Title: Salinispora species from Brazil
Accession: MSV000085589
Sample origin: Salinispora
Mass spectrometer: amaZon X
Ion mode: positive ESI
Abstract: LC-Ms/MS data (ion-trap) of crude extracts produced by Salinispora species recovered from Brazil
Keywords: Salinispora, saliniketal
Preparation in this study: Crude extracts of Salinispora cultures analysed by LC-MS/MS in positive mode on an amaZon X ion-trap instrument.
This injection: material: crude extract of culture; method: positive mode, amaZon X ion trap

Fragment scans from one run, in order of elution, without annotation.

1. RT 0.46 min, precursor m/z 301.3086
m/z Height
235.8983 36
245.1061 100
255.1693 61
284.1168 26

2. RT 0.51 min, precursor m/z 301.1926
m/z Height
212.0124 34
245.0376 100
245.8976 12
283.2703 9

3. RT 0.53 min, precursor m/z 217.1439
m/z Height
210.9930 100

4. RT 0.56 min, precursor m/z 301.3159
m/z Height
214.1630 61
223.1171 28
245.0218 71
283.1171 100
286.0162 6

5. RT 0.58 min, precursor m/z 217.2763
m/z Height
214.9294 100

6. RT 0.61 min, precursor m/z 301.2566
m/z Height
209.1784 5
221.0219 19
245.0997 100
282.0859 22
284.2111 31
290.1163 24

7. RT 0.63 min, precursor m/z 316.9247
m/z Height
218.9298 42
228.1477 34
243.8671 100
270.1366 53
278.9608 34
280.0461 71
295.0546 39
296.0237 39
302.0233 69
303.0069 98
305.0505 38
306.2418 77
306.8042 85
314.8990 25

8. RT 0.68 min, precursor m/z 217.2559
m/z Height
202.9595 100

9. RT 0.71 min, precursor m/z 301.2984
m/z Height
234.9886 5
244.9904 100
245.9596 14
265.2408 19
282.2108 70
284.0857 72

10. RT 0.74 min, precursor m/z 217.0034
m/z Height
204.6469 16
205.0233 100

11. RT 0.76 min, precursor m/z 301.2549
m/z Height
245.0443 37
246.1471 20
255.2722 40
283.1173 100

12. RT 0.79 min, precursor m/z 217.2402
m/z Height
200.0859 100
203.8353 12
